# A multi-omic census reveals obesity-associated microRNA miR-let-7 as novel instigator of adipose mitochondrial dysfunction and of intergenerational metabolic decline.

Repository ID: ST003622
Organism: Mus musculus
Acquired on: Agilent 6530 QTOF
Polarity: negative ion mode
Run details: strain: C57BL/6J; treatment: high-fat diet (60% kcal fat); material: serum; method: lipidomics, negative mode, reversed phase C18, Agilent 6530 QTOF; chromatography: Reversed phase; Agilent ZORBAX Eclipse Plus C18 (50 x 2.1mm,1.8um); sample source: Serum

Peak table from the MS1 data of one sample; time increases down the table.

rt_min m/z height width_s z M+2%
13.61 1039.005 1.1e3 11 - -
13.62 367.031 1.3e3 6 - -
13.62 851.005 1.1e3 13 - -
13.63 693.008 2.2e3 10 - -
13.64 423.124 1.3e3 15 - -
13.64 415.307 1.1e3 12 - -
13.64 523.330 1.1e3 23 - -
13.64 620.027 1.1e3 16 - -
13.65 538.026 1.4e3 65 - -
13.65 422.128 1.3e3 6 - -
13.65 220.999 1.2e3 4 - -
13.65 139.009 1.4e3 24 - -
13.65 889.002 1.2e3 52 - -
13.65 363.137 1.2e3 14 - -
13.66 341.110 1.8e3 29 - -
13.66 303.002 1.4e3 21 - -
13.66 233.032 1.1e3 4 - -
13.66 1340.985 1.1e3 16 - -
13.67 859.016 1.3e3 48 - -
13.67 446.209 1.3e3 4 - -
13.67 478.989 1.2e3 16 - -
13.67 897.000 1.2e3 28 - -
13.68 159.077 3.0e3 4 - -
13.68 198.041 1.2e3 3 - -
13.68 171.098 1.2e3 7 - -
13.68 370.016 1.2e3 3 - -
13.69 282.254 1.4e3 9 - -
13.70 693.000 2.3e3 3 - -
13.70 217.122 1.8e3 24 - -
13.70 963.030 1.3e3 16 - -
13.70 102.935 1.3e3 45 - -
13.70 309.174 1.3e3 13 - -
13.71 446.203 1.4e3 36 - -
13.72 611.004 3.0e3 13 - -
13.72 732.995 1.6e3 44 - -
13.72 212.099 1.6e3 44 - -
13.72 301.007 1.5e3 17 - -
13.72 478.993 1.1e3 10 - -
13.74 225.024 2.2e3 18 - -
13.74 238.999 1.4e3 4 - -
13.74 352.213 1.6e3 19 - -
13.74 560.993 1.3e3 30 - -
13.74 241.095 1.2e3 8 - -
13.75 702.029 1.3e3 149 - -
13.75 221.006 1.3e3 5 - -
13.75 1201.024 1.2e3 12 - -
13.77 385.006 1.2e3 18 - -
13.78 612.312 1.8e3 73 - -
13.78 531.012 1.4e3 4 - -
13.78 569.001 1.3e3 3 - -
13.79 382.133 1.6e3 10 - -
13.79 612.316 1.5e3 5 - -
13.79 270.091 1.5e3 34 - -
13.79 410.313 1.2e3 22 - -
13.79 179.063 1.2e3 5 - -
13.80 101.002 2.4e3 6 - -
13.80 520.966 2.3e3 14 - -
13.80 285.033 1.2e3 19 - -
13.80 1021.005 1.1e3 49 - -
13.80 170.008 1.1e3 9 - -
13.81 100.998 2.3e3 6 - -
13.82 447.018 3.5e3 12 - -
13.83 800.018 1.3e3 3 - -
13.83 384.176 1.2e3 64 - -
13.83 1031.012 1.2e3 36 - -
13.84 241.095 1.5e3 2 - -
13.84 381.168 1.2e3 4 - -
13.84 1103.005 1.2e3 38 - -
13.84 203.102 1.8e3 22 - -
13.84 169.064 1.4e3 11 - -
13.84 1044.045 1.3e3 48 - -
13.84 142.116 1.2e3 3 - -
13.84 568.991 1.1e3 4 - -
13.85 568.999 1.3e3 18 - -
13.85 1080.987 1.2e3 4 - -
13.86 308.001 2.5e3 82 - -
13.86 301.009 1.4e3 3 - -
13.87 101.000 2.4e3 5 - -
13.87 352.211 1.6e3 10 - -
13.87 423.115 1.5e3 4 - -
13.88 217.121 1.6e3 8 - -
13.88 422.127 1.4e3 7 - -
13.88 851.003 1.3e3 11 - -
13.88 422.992 1.3e3 40 - -
13.89 370.010 1.4e3 9 - -
13.89 212.094 1.1e3 4 - -
13.89 139.008 1.3e3 13 - -
13.90 225.025 2.4e3 12 - -
13.90 650.996 1.5e3 34 - -
13.90 949.017 1.5e3 9 - -
13.90 777.014 1.5e3 12 - -
13.90 568.011 1.1e3 44 - -
13.90 523.333 1.1e3 5 - -
13.91 529.007 2.6e3 23 - -
13.91 486.989 1.3e3 16 - -
13.91 227.201 1.3e3 23 - -
13.91 478.993 1.2e3 14 - -
13.91 547.015 1.2e3 17 - -
13.92 446.982 3.5e3 6 - -
13.92 538.026 1.3e3 33 - -
13.92 560.989 1.3e3 4 - -
13.93 155.030 1.7e3 36 - -
13.93 958.981 1.4e3 57 - -
13.93 212.100 1.2e3 8 - -
13.94 473.399 2.1e3 88 - -
13.94 963.038 1.2e3 8 - -
13.94 101.017 1.9e3 16 - -
13.94 422.134 1.4e3 4 - -
13.94 850.999 1.2e3 12 - -
13.96 611.001 2.8e3 4 - -
13.96 276.994 2.3e3 23 - -
13.96 309.172 1.5e3 16 - -
13.96 673.022 1.2e3 33 - -
13.97 529.033 1.9e3 4 - -
13.97 711.022 1.5e3 46 - -
13.97 400.144 1.2e3 6 - -
13.98 531.015 1.5e3 9 - -
13.99 100.998 2.2e3 3 - -
13.99 827.024 1.3e3 43 - -
13.99 301.007 1.4e3 9 - -
14.00 449.025 1.6e3 5 - -
14.00 1079.012 1.3e3 57 - -
14.00 270.092 1.2e3 12 - -
14.00 363.248 1.2e3 21 - -
14.00 1062.012 1.2e3 34 - -
14.01 146.972 1.5e3 10 - -
14.02 217.121 1.5e3 2 - -
14.02 227.202 1.2e3 17 - -
14.03 529.001 2.5e3 5 - -
14.03 174.005 1.2e3 5 - -
14.03 456.026 1.1e3 19 - -
14.03 358.996 2.3e3 38 - -
14.03 423.129 1.2e3 5 - -
14.04 225.998 1.8e3 7 - -
14.04 170.008 1.4e3 18 - -
14.04 238.997 1.4e3 5 - -
14.05 620.030 1.5e3 17 - -
14.05 226.984 1.2e3 10 - -
14.05 1038.024 1.1e3 38 - -
14.06 113.073 2.9e3 4 - -
14.06 422.131 1.6e3 9 - -
14.07 527.993 1.3e3 24 - -
14.07 181.071 1.2e3 6 - -
14.07 221.003 1.1e3 32 - -
14.08 611.009 2.5e3 14 1 -
14.08 930.994 1.5e3 5 - -
14.08 146.967 1.3e3 7 - -
14.08 363.139 1.2e3 5 - -
14.08 400.147 1.2e3 12 - -
14.08 523.000 2.2e3 36 - -
14.08 241.093 1.6e3 17 - -
14.08 367.031 1.4e3 20 - -
14.08 239.002 1.1e3 4 - -
14.09 101.018 1.7e3 7 - -
14.09 465.017 1.3e3 29 - -
14.09 594.973 1.1e3 3 - -
14.10 447.017 3.4e3 5 - -
14.10 827.034 1.3e3 15 - -
14.10 370.006 1.3e3 3 - -
14.10 979.005 1.1e3 6 - -
14.10 303.004 1.1e3 7 - -
14.13 253.033 2.3e3 20 - -
14.13 101.000 2.3e3 11 - -
14.13 881.038 1.5e3 38 - -
14.13 146.972 1.4e3 4 - -
14.13 467.011 1.3e3 12 - -
14.14 693.005 2.6e3 28 - -
14.14 941.015 1.1e3 41 - -
14.15 1021.013 1.3e3 3 - -
14.16 611.001 2.9e3 8 - -
14.16 301.011 1.3e3 8 - -
14.16 627.216 1.1e3 4 - -
14.16 155.080 1.1e3 4 - -
14.17 423.120 1.5e3 20 - -
14.17 527.991 1.5e3 13 - -
14.17 486.992 1.4e3 20 - -
14.18 389.291 1.5e3 45 - -
14.18 359.188 1.2e3 14 - -
14.18 440.997 2.2e3 55 - -
14.18 422.995 1.2e3 9 - -
14.18 203.104 1.2e3 6 - -
14.19 695.022 1.5e3 5 - -
14.20 352.213 1.6e3 20 - -
14.20 303.001 1.1e3 4 - -
14.21 529.006 2.9e3 7 - -
14.21 353.207 1.1e3 5 - -
14.22 253.034 1.9e3 5 - -
14.23 289.017 1.5e3 9 - -
14.23 309.168 1.2e3 3 - -
14.23 174.003 1.2e3 12 - -
14.24 611.010 2.8e3 5 - -
14.24 253.031 1.9e3 7 - -
14.24 241.094 1.6e3 3 - -
14.25 374.995 1.4e3 12 - -
14.25 179.061 1.3e3 5 - -
14.26 203.036 1.3e3 4 - -
14.26 859.010 1.2e3 2 - -
14.27 410.315 1.3e3 21 - -
14.27 624.975 1.3e3 3 - -
14.27 203.101 1.3e3 11 - -
